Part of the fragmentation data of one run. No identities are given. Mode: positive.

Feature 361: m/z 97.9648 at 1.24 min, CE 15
large | 81.5272

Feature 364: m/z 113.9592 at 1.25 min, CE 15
large | 110.1997
medium | 68.6049	86.3363	60.4627	111.5695	99.8014

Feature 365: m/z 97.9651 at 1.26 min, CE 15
large | 96.1510
medium | 56.4044

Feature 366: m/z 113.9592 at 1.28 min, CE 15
large | 77.0362	113.9604

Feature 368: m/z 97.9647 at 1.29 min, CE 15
large | 54.4826	77.5632
medium | 53.6104	67.1232	67.2012

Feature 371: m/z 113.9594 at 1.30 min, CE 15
large | 113.3887

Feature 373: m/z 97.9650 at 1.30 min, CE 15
large | 80.1938	67.5170	61.2304	96.0887
medium | 86.4388	90.0661

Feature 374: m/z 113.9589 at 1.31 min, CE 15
large | 74.1425

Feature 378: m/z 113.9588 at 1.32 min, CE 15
large | 54.1276	59.1924	62.9109
medium | 65.1513	93.2012

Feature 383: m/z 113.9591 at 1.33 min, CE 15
large | 108.4719	66.1069
medium | 76.5424

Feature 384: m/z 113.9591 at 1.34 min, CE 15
large | 58.6427
medium | 58.9578

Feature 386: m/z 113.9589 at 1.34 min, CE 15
large | 82.6267	100.6580
medium | 58.9618	84.3733

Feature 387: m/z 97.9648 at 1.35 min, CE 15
large | 67.8640

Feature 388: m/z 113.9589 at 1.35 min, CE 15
large | 56.9513

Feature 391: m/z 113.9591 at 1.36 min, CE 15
large | 82.2518	107.3391	81.3147

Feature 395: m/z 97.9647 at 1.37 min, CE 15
large | 51.3984
medium | 76.4902
small | 70.1992

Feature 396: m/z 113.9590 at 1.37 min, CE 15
large | 56.1470

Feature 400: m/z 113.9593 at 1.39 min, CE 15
large | 101.6759

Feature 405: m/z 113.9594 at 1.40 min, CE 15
large | 65.8165	55.6385

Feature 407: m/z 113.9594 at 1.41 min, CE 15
large | 71.2469

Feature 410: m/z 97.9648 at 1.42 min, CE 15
large | 72.9342
medium | 61.9785	71.9607

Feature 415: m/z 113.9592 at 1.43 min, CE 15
large | 92.6412
medium | 78.5986	85.2592	53.1021	70.0601

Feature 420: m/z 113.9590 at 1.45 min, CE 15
large | 90.5590
medium | 111.5220

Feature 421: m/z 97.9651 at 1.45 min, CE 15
large | 66.1751

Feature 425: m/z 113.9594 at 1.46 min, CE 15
large | 70.8100
medium | 77.6263	55.5910

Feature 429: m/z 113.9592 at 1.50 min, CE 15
large | 62.2215	78.2045	61.8548	65.6649	110.3236
medium | 72.4145	97.5674

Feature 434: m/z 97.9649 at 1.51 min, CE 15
large | 70.2414

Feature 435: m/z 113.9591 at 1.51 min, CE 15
large | 72.9347

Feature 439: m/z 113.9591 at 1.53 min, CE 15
large | 80.7378	82.2295	67.9848
medium | 87.0036	106.5924	108.1286

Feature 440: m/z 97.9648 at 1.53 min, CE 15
large | 83.4144	60.1937

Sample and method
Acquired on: Waters SYNAPT G2-S
